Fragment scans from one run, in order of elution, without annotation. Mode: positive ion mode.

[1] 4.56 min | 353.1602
```
MZ: 215.107, I: 59.08
MZ: 229.122, I: 66.82
MZ: 243.138, I: 60.63
MZ: 271.133, I: 70.31
MZ: 289.144, I: 100.00
MZ: 304.139, I: 87.33
MZ: 317.140, I: 88.97
MZ: 335.115, I: 51.00
MZ: 335.153, I: 87.72
MZ: 336.145, I: 78.59
```

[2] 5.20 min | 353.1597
```
MZ: 187.112, I: 46.46
MZ: 215.107, I: 46.75
MZ: 229.122, I: 56.98
MZ: 243.139, I: 63.67
MZ: 271.133, I: 85.60
MZ: 289.144, I: 84.13
MZ: 317.139, I: 91.50
MZ: 335.150, I: 100.00
MZ: 336.148, I: 58.59
MZ: 353.163, I: 71.78
```

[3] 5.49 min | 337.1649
```
MZ: 109.065, I: 39.01
MZ: 119.086, I: 40.80
MZ: 145.101, I: 41.19
MZ: 231.138, I: 42.09
MZ: 255.138, I: 47.27
MZ: 273.149, I: 70.80
MZ: 291.160, I: 41.80
MZ: 301.144, I: 74.76
MZ: 319.155, I: 88.82
MZ: 337.167, I: 100.00
```

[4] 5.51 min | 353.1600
```
MZ: 173.096, I: 47.51
MZ: 215.107, I: 47.73
MZ: 229.123, I: 60.94
MZ: 243.138, I: 63.62
MZ: 271.134, I: 76.51
MZ: 289.145, I: 81.25
MZ: 317.140, I: 81.98
MZ: 335.151, I: 100.00
MZ: 336.151, I: 60.25
MZ: 353.162, I: 69.04
```

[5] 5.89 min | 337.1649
```
MZ: 175.112, I: 49.24
MZ: 191.107, I: 44.48
MZ: 213.128, I: 44.46
MZ: 231.138, I: 50.59
MZ: 236.128, I: 87.06
MZ: 273.149, I: 80.71
MZ: 278.139, I: 47.66
MZ: 301.144, I: 66.65
MZ: 319.155, I: 100.00
MZ: 337.168, I: 99.61
```

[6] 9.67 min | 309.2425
```
MZ: 81.070, I: 17.97
MZ: 93.070, I: 16.88
MZ: 95.086, I: 20.51
MZ: 107.086, I: 16.22
MZ: 121.101, I: 17.81
MZ: 149.096, I: 17.35
MZ: 277.215, I: 24.89
MZ: 291.194, I: 21.13
MZ: 291.242, I: 22.53
MZ: 309.240, I: 100.00
```

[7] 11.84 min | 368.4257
```
MZ: 95.086, I: 0.57
MZ: 165.914, I: 0.55
MZ: 194.222, I: 0.51
MZ: 350.286, I: 2.34
MZ: 368.426, I: 100.00
```

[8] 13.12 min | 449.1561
```
MZ: 91.054, I: 11.28
MZ: 281.099, I: 7.94
MZ: 381.082, I: 15.27
MZ: 383.098, I: 44.65
MZ: 385.115, I: 10.39
MZ: 403.124, I: 94.58
MZ: 408.130, I: 12.82
MZ: 421.135, I: 72.66
MZ: 426.140, I: 100.00
MZ: 444.151, I: 19.38
```

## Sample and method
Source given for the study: environmental samples
Acquired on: Q Exactive
Study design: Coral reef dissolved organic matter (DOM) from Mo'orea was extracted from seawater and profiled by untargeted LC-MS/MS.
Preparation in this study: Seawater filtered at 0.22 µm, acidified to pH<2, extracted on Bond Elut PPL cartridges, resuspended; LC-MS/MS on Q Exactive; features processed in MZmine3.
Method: Q Exactive LC-MS/MS, PPL extract
Setting: coral reef, Mo'orea
Material: seawater DOM (PPL extract)
Study: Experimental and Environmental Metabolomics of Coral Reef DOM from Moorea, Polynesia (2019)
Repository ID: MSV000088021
